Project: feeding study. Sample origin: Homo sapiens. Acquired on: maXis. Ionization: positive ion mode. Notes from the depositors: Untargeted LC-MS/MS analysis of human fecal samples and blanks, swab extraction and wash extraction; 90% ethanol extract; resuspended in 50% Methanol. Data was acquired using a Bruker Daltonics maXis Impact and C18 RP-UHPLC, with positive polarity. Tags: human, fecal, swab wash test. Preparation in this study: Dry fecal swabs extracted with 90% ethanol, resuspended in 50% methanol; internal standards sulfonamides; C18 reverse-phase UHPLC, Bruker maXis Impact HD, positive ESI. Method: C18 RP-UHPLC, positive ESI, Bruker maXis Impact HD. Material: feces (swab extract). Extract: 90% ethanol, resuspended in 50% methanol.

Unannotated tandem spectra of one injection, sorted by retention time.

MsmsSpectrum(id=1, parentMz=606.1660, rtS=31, peak_list=[(103.053,3),(120.081,94),(121.084,8),(131.048,2),(149.059,7),(166.086,100),(167.089,14)])

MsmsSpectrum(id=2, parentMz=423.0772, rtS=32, peak_list=[(120.081,41),(161.044,15),(166.086,22),(171.030,71),(199.023,22),(203.056,16),(229.033,12),(239.017,18),(257.029,31),(267.014,100)])

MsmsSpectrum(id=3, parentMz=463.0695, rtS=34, peak_list=[(132.102,8),(166.086,7),(201.125,5),(219.132,6),(220.119,5),(242.100,100),(289.056,5),(375.053,17),(421.055,7),(463.065,30)])

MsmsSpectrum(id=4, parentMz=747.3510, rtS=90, peak_list=[(129.051,7),(147.076,14),(173.128,17),(201.123,10),(227.105,7),(244.129,100),(245.131,8),(345.174,7),(486.224,12),(747.355,9)])

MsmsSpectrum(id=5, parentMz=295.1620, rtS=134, peak_list=[(91.055,15),(92.059,6),(119.048,23),(123.042,3),(123.081,5),(136.076,100),(137.079,6),(150.078,11),(161.097,3),(237.108,9)])

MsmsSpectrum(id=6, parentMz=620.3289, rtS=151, peak_list=[(351.961,9),(393.972,22),(413.978,14),(415.975,10),(455.989,15),(475.992,18),(477.991,42),(540.006,100),(541.010,12),(558.017,28)])

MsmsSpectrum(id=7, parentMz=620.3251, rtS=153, peak_list=[(351.960,10),(393.973,14),(413.977,12),(415.974,13),(455.986,17),(475.996,18),(477.991,33),(540.006,100),(541.005,11),(558.014,36)])

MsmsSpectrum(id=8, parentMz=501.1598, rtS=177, peak_list=[(156.074,5),(171.112,5),(223.106,5),(229.152,6),(253.146,7),(267.122,6),(301.076,8),(317.085,11),(418.195,5),(501.157,100)])

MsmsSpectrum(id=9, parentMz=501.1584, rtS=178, peak_list=[(136.075,5),(169.136,4),(223.107,4),(229.153,5),(243.054,6),(263.137,6),(301.070,14),(317.085,7),(394.148,4),(501.157,100)])

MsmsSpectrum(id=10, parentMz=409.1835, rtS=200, peak_list=[(136.077,2),(349.184,41),(350.187,6),(407.188,100),(409.189,11)])

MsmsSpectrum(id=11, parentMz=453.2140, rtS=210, peak_list=[(393.209,28),(394.213,6),(451.216,100),(453.217,8)])

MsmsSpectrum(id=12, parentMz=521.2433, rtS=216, peak_list=[(279.082,100),(295.123,42),(305.097,51),(322.166,89),(331.117,52),(340.173,52),(364.173,66),(382.183,89),(400.201,59),(485.212,46)])

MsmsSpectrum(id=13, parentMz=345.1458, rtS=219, peak_list=[(86.098,14),(123.044,4),(123.082,10),(146.060,5),(164.072,5),(203.056,4),(204.065,62),(205.064,6),(207.052,16),(345.145,100)])

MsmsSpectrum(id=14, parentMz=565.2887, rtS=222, peak_list=[(120.082,1),(173.132,2),(180.102,1),(182.082,2),(249.113,1),(251.126,1),(267.121,1),(281.137,1),(295.115,1),(565.287,100)])

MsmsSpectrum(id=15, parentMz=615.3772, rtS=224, peak_list=[(86.098,12),(141.103,19),(169.099,44),(197.131,22),(215.142,17),(270.148,27),(288.158,100),(289.161,17),(310.218,12),(401.243,12)])

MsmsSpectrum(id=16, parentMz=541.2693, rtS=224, peak_list=[(481.268,14),(482.270,4),(539.273,100),(541.272,8)])

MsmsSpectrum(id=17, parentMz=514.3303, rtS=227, peak_list=[(86.098,15),(136.079,9),(156.078,9),(187.110,100),(188.113,11),(197.131,16),(215.142,10),(223.111,12),(267.161,16),(300.198,8)])

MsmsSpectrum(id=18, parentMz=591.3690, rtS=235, peak_list=[(87.046,11),(89.062,53),(120.085,13),(133.089,100),(177.115,23),(180.105,12),(215.138,11),(287.143,17),(303.175,11),(329.163,24)])

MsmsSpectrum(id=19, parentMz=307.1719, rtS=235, peak_list=[(97.065,10),(122.064,9),(124.078,29),(136.078,75),(138.094,48),(152.074,9),(164.073,100),(166.091,14),(251.127,12),(305.161,44)])

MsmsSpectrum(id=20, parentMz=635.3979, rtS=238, peak_list=[(87.046,9),(89.062,76),(131.073,8),(133.089,100),(134.093,8),(177.116,34),(182.085,3),(221.140,4),(329.160,3),(333.168,3)])

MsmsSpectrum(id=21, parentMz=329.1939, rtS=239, peak_list=[(89.062,32),(123.043,32),(133.089,44),(170.159,36),(186.151,24),(188.169,100),(227.063,28),(245.076,20),(255.127,38),(263.083,26)])

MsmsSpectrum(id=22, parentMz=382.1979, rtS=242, peak_list=[(85.031,63),(117.072,18),(144.105,19),(145.104,70),(156.142,22),(180.105,48),(183.154,25),(191.112,45),(275.135,100),(380.214,43)])

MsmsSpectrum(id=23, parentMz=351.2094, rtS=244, peak_list=[(89.061,100),(123.082,20),(133.089,53),(135.084,26),(177.114,27),(193.092,21),(291.124,34),(293.144,54),(295.123,22),(349.202,53)])

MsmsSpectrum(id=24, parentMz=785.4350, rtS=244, peak_list=[(785.298,1),(785.435,100)])

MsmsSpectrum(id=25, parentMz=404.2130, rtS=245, peak_list=[(99.047,10),(180.107,6),(206.085,5),(206.123,5),(287.152,5),(305.164,7),(391.205,5),(401.708,8),(402.205,6),(404.212,100)])

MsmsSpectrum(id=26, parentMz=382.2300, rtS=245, peak_list=[(89.062,57),(99.047,27),(111.047,26),(133.089,27),(180.107,100),(181.111,19),(233.074,26),(251.090,23),(277.104,23),(362.206,24)])

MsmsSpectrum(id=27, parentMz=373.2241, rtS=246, peak_list=[(73.031,8),(87.047,8),(89.063,100),(90.067,5),(102.069,5),(133.090,72),(144.082,12),(177.117,41),(217.108,6),(221.144,5)])

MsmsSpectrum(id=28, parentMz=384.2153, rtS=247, peak_list=[(89.062,11),(133.089,7),(177.118,4),(189.049,3),(233.075,3),(251.088,3),(277.104,4),(381.708,10),(382.207,3),(384.215,100)])

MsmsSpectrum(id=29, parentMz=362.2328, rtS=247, peak_list=[(73.031,34),(80.058,17),(87.047,20),(89.063,100),(102.071,16),(124.083,22),(133.089,41),(166.090,9),(177.119,10),(360.322,11)])

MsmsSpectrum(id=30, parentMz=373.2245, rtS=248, peak_list=[(87.044,21),(89.063,100),(123.045,21),(133.089,98),(144.080,24),(146.122,23),(177.117,57),(201.128,20),(233.159,39),(328.293,31)])

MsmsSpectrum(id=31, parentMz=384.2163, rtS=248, peak_list=[(89.062,19),(180.107,14),(223.102,11),(233.077,16),(235.092,11),(258.146,15),(260.134,19),(267.119,11),(381.705,20),(384.215,100)])

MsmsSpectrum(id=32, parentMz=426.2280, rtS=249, peak_list=[(89.061,5),(99.048,4),(180.108,22),(331.187,4),(375.211,4),(391.205,4),(393.222,6),(423.223,4),(423.719,10),(426.227,100)])

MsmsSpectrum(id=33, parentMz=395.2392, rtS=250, peak_list=[(87.046,7),(89.063,100),(133.090,96),(144.082,14),(177.117,46),(221.147,8),(231.145,9),(277.152,27),(391.205,7),(393.219,7)])

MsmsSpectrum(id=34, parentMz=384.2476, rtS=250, peak_list=[(73.031,34),(80.058,14),(87.047,7),(89.063,100),(102.071,14),(111.077,3),(124.084,11),(131.080,3),(133.090,61),(177.120,13)])

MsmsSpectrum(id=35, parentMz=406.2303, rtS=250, peak_list=[(89.062,5),(133.090,7),(177.118,4),(207.061,3),(233.084,6),(251.088,4),(277.104,3),(403.220,5),(403.722,9),(406.230,100)])

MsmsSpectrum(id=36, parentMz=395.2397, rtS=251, peak_list=[(89.063,100),(133.090,88),(144.082,22),(151.080,17),(177.118,61),(179.008,16),(221.142,24),(223.099,16),(277.155,30),(331.182,20)])

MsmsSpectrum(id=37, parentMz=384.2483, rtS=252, peak_list=[(89.063,23),(102.071,7),(123.084,6),(126.026,6),(133.089,19),(137.101,7),(165.096,100),(166.101,10),(179.074,5),(234.087,5)])

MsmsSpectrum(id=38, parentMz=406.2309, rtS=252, peak_list=[(89.063,18),(124.081,6),(133.091,14),(148.008,8),(180.108,7),(233.085,14),(277.102,6),(284.120,6),(403.724,15),(406.231,100)])

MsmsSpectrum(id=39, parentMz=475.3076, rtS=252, peak_list=[(70.068,14),(72.084,5),(120.085,35),(121.088,4),(219.156,14),(220.160,2),(229.163,100),(230.166,13),(247.152,3),(376.235,3)])

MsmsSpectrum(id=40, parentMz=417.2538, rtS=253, peak_list=[(73.031,7),(87.047,7),(89.063,98),(102.071,8),(133.090,100),(144.082,21),(177.118,54),(221.147,14),(233.086,8),(375.213,9)])

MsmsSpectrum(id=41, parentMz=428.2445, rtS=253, peak_list=[(89.063,5),(133.090,5),(144.082,1),(177.119,3),(233.078,2),(277.106,2),(425.237,7),(425.739,7),(426.238,2),(428.245,100)])

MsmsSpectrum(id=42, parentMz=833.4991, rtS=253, peak_list=[(133.090,1),(833.499,100)])

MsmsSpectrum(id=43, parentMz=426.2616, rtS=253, peak_list=[(89.063,95),(133.090,100),(177.118,52),(189.051,35),(196.091,25),(218.106,31),(233.078,48),(251.089,34),(277.105,41),(403.223,41)])

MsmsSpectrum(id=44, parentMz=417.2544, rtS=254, peak_list=[(87.047,10),(89.063,100),(102.071,6),(131.074,9),(133.091,99),(144.082,14),(167.075,7),(177.119,45),(221.146,8),(233.086,7)])

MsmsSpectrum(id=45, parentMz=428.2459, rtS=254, peak_list=[(89.064,6),(133.091,4),(177.118,4),(233.082,2),(277.105,2),(403.223,2),(425.237,8),(425.739,6),(426.240,2),(428.245,100)])

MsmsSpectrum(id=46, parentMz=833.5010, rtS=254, peak_list=[(833.501,100)])

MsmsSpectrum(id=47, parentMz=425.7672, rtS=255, peak_list=[(89.063,100),(103.043,37),(133.091,97),(177.118,77),(233.078,28),(277.104,41),(284.148,31),(298.139,46),(300.146,60),(301.130,52)])

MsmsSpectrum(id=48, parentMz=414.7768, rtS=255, peak_list=[(73.033,10),(89.063,100),(103.043,11),(133.091,70),(177.118,25),(209.087,29),(223.103,12),(233.085,10),(255.127,20),(413.221,13)])

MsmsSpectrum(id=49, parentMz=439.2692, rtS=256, peak_list=[(87.048,6),(89.063,81),(102.071,7),(133.091,100),(144.082,15),(166.097,8),(177.119,57),(178.122,6),(221.146,13),(437.253,6)])

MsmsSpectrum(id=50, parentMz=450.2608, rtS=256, peak_list=[(89.063,3),(133.091,4),(144.082,2),(177.119,2),(233.081,1),(277.106,1),(447.252,8),(447.753,6),(448.252,2),(450.260,100)])

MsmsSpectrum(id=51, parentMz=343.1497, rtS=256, peak_list=[(105.075,9),(123.046,13),(123.086,8),(151.079,34),(217.079,14),(231.039,17),(271.085,9),(273.176,35),(341.165,17),(343.149,100)])

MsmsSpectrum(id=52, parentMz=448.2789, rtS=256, peak_list=[(89.063,86),(133.091,100),(144.081,25),(177.119,53),(218.106,19),(233.080,36),(240.122,23),(251.090,25),(277.106,28),(425.239,31)])

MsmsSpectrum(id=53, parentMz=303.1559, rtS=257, peak_list=[(120.086,9),(124.079,20),(129.024,9),(138.097,13),(148.081,15),(163.035,7),(180.109,100),(181.112,7),(233.077,10),(277.105,7)])

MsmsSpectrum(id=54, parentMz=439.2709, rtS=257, peak_list=[(73.032,6),(87.048,8),(89.064,100),(102.071,8),(131.075,6),(133.091,74),(144.082,15),(177.119,44),(221.147,9),(331.184,7)])

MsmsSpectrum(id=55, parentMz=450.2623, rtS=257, peak_list=[(89.063,5),(133.091,6),(177.120,3),(233.080,2),(277.105,2),(425.238,2),(447.254,8),(447.754,6),(448.259,2),(450.261,100)])

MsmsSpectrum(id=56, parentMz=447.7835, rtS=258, peak_list=[(89.064,96),(133.092,100),(144.083,38),(177.119,60),(221.148,22),(233.081,37),(251.091,26),(277.108,36),(321.135,23),(425.239,49)])

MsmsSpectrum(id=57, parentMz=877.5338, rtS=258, peak_list=[(187.117,1),(229.164,1),(261.172,1),(355.178,1),(583.333,1),(649.323,1),(877.533,100)])

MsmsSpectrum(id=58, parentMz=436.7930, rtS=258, peak_list=[(87.047,9),(89.064,95),(102.072,8),(103.043,12),(124.085,8),(133.092,100),(144.081,14),(177.120,39),(180.109,13),(310.146,8)])

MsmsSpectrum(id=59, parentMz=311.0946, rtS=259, peak_list=[(92.054,16),(108.049,37),(154.068,10),(155.075,7),(156.018,38),(156.084,100),(173.066,9),(218.032,8),(245.114,11),(311.094,17)])

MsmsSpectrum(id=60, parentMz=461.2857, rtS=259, peak_list=[(89.064,96),(102.072,8),(124.086,7),(131.076,6),(133.092,100),(134.095,8),(144.083,24),(166.097,7),(177.120,62),(221.148,12)])

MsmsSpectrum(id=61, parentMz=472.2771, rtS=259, peak_list=[(89.064,3),(133.092,4),(144.084,2),(177.120,3),(233.080,1),(345.191,2),(469.268,7),(469.770,5),(470.270,2),(472.277,100)])

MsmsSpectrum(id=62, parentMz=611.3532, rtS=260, peak_list=[(89.063,4),(133.092,7),(156.084,4),(311.094,25),(344.184,4),(466.247,4),(608.342,17),(608.844,10),(609.346,7),(611.352,100)])

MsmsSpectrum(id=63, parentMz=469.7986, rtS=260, peak_list=[(89.064,12),(133.092,17),(144.083,4),(177.120,9),(233.079,4),(285.173,21),(343.181,18),(344.188,100),(345.191,18),(468.270,10)])

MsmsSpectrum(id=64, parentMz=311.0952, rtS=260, peak_list=[(92.054,18),(108.049,39),(154.068,11),(156.018,34),(156.084,100),(157.087,7),(173.066,9),(218.033,8),(245.115,11),(311.095,15)])

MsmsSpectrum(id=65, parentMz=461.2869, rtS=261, peak_list=[(87.048,8),(89.064,95),(102.071,8),(124.086,9),(133.092,100),(144.083,22),(166.097,7),(177.120,55),(180.111,10),(221.148,14)])

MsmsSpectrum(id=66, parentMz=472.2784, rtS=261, peak_list=[(89.064,5),(133.092,6),(177.120,4),(344.188,3),(345.192,6),(447.254,2),(469.270,9),(469.773,6),(470.271,2),(472.278,100)])

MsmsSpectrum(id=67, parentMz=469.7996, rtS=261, peak_list=[(89.063,13),(103.044,5),(133.092,15),(177.119,7),(271.155,4),(285.173,18),(343.181,20),(344.189,100),(345.193,21),(468.268,8)])

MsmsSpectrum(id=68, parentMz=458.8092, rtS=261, peak_list=[(80.059,10),(87.049,12),(89.064,98),(102.072,11),(124.084,15),(133.092,100),(144.083,17),(177.120,60),(180.110,26),(334.158,16)])

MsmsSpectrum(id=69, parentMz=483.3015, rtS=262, peak_list=[(87.049,5),(89.064,87),(102.073,6),(124.086,5),(133.092,100),(134.095,8),(144.084,22),(166.098,10),(177.121,54),(221.149,13)])

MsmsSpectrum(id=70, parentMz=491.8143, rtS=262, peak_list=[(89.064,70),(133.092,100),(134.096,10),(144.084,32),(166.097,20),(177.120,58),(221.149,20),(233.081,15),(277.108,15),(469.271,16)])

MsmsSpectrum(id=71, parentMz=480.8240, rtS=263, peak_list=[(89.064,80),(102.072,8),(131.076,7),(133.092,100),(144.083,20),(166.098,7),(177.121,47),(221.149,11),(335.255,6),(479.270,10)])

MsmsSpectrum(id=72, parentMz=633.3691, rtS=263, peak_list=[(89.064,14),(111.049,5),(133.092,21),(166.095,6),(177.121,6),(319.181,4),(630.358,15),(630.863,9),(631.362,5),(633.368,100)])

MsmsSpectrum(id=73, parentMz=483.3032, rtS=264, peak_list=[(89.064,98),(133.092,100),(144.084,24),(166.098,8),(177.121,66),(221.148,12),(317.244,7),(335.252,13),(410.289,10),(428.301,7)])

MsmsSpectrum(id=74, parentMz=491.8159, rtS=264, peak_list=[(89.065,76),(102.073,20),(103.043,14),(124.086,17),(133.092,100),(144.083,29),(166.099,12),(177.121,53),(365.152,14),(469.272,13)])

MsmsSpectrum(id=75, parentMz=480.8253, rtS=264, peak_list=[(89.064,96),(133.093,100),(177.121,51),(209.143,35),(221.149,21),(227.154,29),(317.242,47),(335.254,100),(410.291,60),(428.298,33)])

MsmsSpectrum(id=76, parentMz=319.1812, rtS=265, peak_list=[(106.071,7),(129.025,9),(134.067,20),(135.074,10),(139.009,7),(148.083,100),(149.089,9),(166.095,64),(176.080,18),(194.091,62)])

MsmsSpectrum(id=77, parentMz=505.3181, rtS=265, peak_list=[(87.049,7),(89.065,87),(124.087,7),(133.093,100),(134.096,8),(144.084,26),(166.099,10),(177.121,56),(180.111,6),(221.150,14)])

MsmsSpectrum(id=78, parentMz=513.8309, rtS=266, peak_list=[(89.064,66),(133.093,100),(144.084,33),(166.099,20),(177.122,60),(218.112,8),(221.150,17),(233.082,10),(240.124,8),(277.111,9)])

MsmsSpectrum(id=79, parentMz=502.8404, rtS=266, peak_list=[(87.049,6),(89.064,84),(102.073,8),(124.086,7),(131.077,6),(133.093,100),(144.084,26),(166.099,9),(177.122,58),(221.150,16)])

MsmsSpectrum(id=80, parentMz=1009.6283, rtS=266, peak_list=[(89.064,1),(133.092,1),(177.120,1),(1005.689,1),(1006.678,1),(1009.627,100)])

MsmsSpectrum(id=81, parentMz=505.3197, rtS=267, peak_list=[(89.065,98),(126.029,28),(133.093,100),(144.085,24),(177.121,54),(180.112,16),(203.154,22),(221.164,36),(382.281,68),(383.284,14)])

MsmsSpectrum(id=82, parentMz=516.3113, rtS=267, peak_list=[(73.033,2),(80.059,2),(89.065,13),(102.073,4),(124.087,4),(133.093,19),(177.121,8),(513.302,4),(513.803,3),(516.311,100)])

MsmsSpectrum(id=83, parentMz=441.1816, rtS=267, peak_list=[(121.072,23),(147.088,100),(171.089,28),(173.105,43),(223.124,24),(239.156,35),(266.180,20),(289.175,19),(307.186,19),(343.208,28)])

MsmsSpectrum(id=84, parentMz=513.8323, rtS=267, peak_list=[(73.033,13),(80.059,14),(87.049,12),(89.065,79),(102.073,30),(124.087,24),(133.093,100),(146.102,7),(155.107,9),(177.122,30)])

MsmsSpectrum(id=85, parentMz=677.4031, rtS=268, peak_list=[(87.049,5),(89.065,23),(133.093,46),(155.078,6),(177.122,13),(430.219,6),(674.390,11),(674.895,8),(675.392,5),(677.401,100)])

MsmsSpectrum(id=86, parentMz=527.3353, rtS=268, peak_list=[(87.049,6),(89.065,94),(102.073,8),(124.087,7),(133.094,100),(134.098,6),(144.085,27),(166.099,13),(177.122,58),(221.151,15)])

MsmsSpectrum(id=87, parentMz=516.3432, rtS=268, peak_list=[(73.033,12),(80.060,16),(87.049,14),(89.065,95),(102.073,34),(124.088,23),(133.093,100),(134.098,8),(155.109,8),(177.122,30)])

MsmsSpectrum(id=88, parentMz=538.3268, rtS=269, peak_list=[(89.065,2),(133.094,3),(144.085,1),(166.100,1),(177.122,2),(535.318,4),(535.821,2),(536.321,1),(538.327,100)])

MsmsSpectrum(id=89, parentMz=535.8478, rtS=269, peak_list=[(87.050,10),(89.065,90),(102.073,11),(133.094,100),(144.086,46),(166.099,21),(177.123,50),(188.114,15),(221.150,23),(251.096,10)])

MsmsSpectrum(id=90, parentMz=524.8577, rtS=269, peak_list=[(87.049,7),(89.065,80),(124.087,9),(133.093,100),(134.097,8),(144.085,20),(166.099,9),(177.123,47),(221.151,14),(523.302,11)])

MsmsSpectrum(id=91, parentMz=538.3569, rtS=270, peak_list=[(73.033,14),(80.060,15),(87.050,11),(89.065,75),(102.074,27),(124.088,25),(133.094,100),(146.103,9),(155.108,9),(177.123,34)])

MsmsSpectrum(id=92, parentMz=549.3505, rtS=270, peak_list=[(87.049,6),(89.065,66),(124.089,6),(133.094,100),(134.097,7),(144.085,33),(166.100,15),(177.123,57),(178.125,7),(221.152,15)])

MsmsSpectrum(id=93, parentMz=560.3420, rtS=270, peak_list=[(89.065,2),(133.094,3),(144.085,1),(166.100,1),(177.123,2),(221.151,1),(557.333,3),(557.834,2),(558.335,1),(560.342,100)])

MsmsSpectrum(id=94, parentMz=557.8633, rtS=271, peak_list=[(89.065,68),(133.094,100),(134.097,6),(144.085,44),(166.100,23),(177.123,60),(188.114,13),(196.098,5),(221.153,19),(535.319,6)])

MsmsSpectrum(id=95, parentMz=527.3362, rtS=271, peak_list=[(89.065,81),(102.073,15),(133.094,100),(144.085,33),(166.098,18),(177.123,75),(209.090,17),(221.151,27),(267.135,18),(525.309,18)])

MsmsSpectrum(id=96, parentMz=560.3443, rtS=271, peak_list=[(89.065,3),(133.094,5),(144.086,2),(166.101,1),(177.123,3),(221.153,1),(557.335,3),(557.837,2),(558.337,1),(560.344,100)])

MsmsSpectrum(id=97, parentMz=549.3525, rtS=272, peak_list=[(87.050,7),(89.065,77),(124.088,8),(131.078,9),(133.094,100),(134.098,7),(144.086,22),(166.101,14),(177.123,66),(221.154,15)])

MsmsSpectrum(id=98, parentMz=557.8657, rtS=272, peak_list=[(73.033,9),(80.060,10),(87.050,9),(89.066,71),(102.074,20),(124.088,27),(133.094,100),(144.086,9),(146.103,8),(177.123,35)])

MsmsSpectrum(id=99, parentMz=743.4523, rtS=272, peak_list=[(89.065,7),(133.094,9),(177.123,4),(393.233,2),(481.293,3),(525.323,3),(740.440,10),(740.944,8),(741.444,5),(743.450,100)])

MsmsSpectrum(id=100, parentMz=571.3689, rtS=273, peak_list=[(87.050,7),(89.066,75),(124.088,7),(133.095,100),(134.098,8),(144.086,33),(166.101,16),(177.124,55),(178.127,7),(221.153,14)])

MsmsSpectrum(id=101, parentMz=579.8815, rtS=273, peak_list=[(89.066,76),(102.074,10),(124.089,10),(133.095,100),(134.098,8),(144.086,36),(166.101,35),(177.124,71),(188.115,11),(221.154,19)])

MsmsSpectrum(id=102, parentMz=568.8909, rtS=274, peak_list=[(87.050,8),(89.066,84),(102.074,9),(124.088,8),(133.095,100),(144.086,33),(166.101,19),(177.124,58),(221.153,21),(567.337,10)])

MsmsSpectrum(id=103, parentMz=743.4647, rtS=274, peak_list=[(87.050,11),(89.066,56),(131.079,8),(133.095,100),(177.123,28),(221.150,9),(243.138,8),(437.262,8),(740.445,22),(740.943,10)])

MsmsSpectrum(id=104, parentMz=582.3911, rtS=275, peak_list=[(73.034,13),(80.060,10),(87.050,12),(89.066,72),(102.075,24),(124.089,26),(133.095,100),(146.104,10),(155.110,9),(177.124,34)])

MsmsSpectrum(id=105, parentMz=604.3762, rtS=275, peak_list=[(89.066,2),(133.095,3),(144.087,2),(166.101,1),(177.124,2),(221.153,1),(601.366,3),(601.869,2),(602.369,1),(604.377,100)])

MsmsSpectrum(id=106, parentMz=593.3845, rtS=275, peak_list=[(89.066,37),(133.095,52),(144.087,18),(166.101,12),(177.124,27),(343.189,100),(344.192,22),(466.265,9),(467.272,9),(591.358,17)])

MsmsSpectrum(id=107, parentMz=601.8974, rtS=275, peak_list=[(89.066,58),(133.095,100),(134.098,8),(144.086,41),(166.102,24),(177.124,66),(178.128,8),(188.116,14),(221.154,18),(464.252,12)])

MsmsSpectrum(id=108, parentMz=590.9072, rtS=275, peak_list=[(89.066,18),(133.095,25),(144.087,6),(177.124,13),(221.153,4),(343.189,100),(344.193,19),(345.195,4),(466.265,10),(467.273,8)])

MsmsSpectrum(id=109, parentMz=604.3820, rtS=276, peak_list=[(80.060,2),(87.051,2),(89.066,13),(102.075,5),(124.090,4),(133.095,21),(155.110,3),(177.125,9),(601.372,2),(604.378,100)])

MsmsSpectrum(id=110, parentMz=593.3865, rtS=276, peak_list=[(89.066,3),(133.095,4),(177.125,2),(343.190,100),(344.193,23),(345.196,3),(466.267,9),(467.273,8),(591.358,16)])

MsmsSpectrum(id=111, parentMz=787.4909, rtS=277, peak_list=[(89.067,14),(133.095,25),(177.125,12),(393.237,3),(481.297,3),(525.324,4),(784.474,8),(784.981,6),(785.478,3),(787.486,100)])

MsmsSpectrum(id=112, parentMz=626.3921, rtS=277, peak_list=[(89.066,2),(133.096,3),(144.087,2),(166.101,1),(177.124,2),(343.191,3),(623.075,3),(623.384,3),(623.885,2),(626.393,100)])

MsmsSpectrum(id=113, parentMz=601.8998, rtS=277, peak_list=[(73.033,8),(80.061,8),(87.051,11),(89.066,74),(102.075,29),(124.090,26),(133.096,100),(146.104,7),(155.110,12),(177.125,28)])

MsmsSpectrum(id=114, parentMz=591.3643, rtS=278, peak_list=[(343.193,100),(344.196,34),(345.199,4),(466.271,11),(467.277,11),(468.282,3),(591.364,30)])

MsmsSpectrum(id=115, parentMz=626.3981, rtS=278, peak_list=[(89.067,6),(133.096,11),(144.089,2),(177.126,6),(343.194,13),(344.197,3),(623.080,10),(623.385,3),(624.085,2),(626.398,100)])

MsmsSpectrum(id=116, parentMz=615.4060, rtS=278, peak_list=[(89.067,11),(133.097,13),(177.126,7),(313.177,9),(321.183,10),(325.178,12),(365.176,100),(366.181,25),(490.269,24),(613.348,60)])

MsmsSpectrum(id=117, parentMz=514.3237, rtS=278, peak_list=[(126.032,29),(199.163,19),(227.161,29),(253.178,18),(317.251,43),(335.264,100),(336.266,23),(353.277,52),(460.287,31),(478.300,28)])

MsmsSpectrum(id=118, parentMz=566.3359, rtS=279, peak_list=[(89.067,17),(133.096,18),(145.061,11),(177.127,9),(343.193,11),(344.193,4),(516.325,6),(516.827,4),(525.329,6),(566.336,100)])
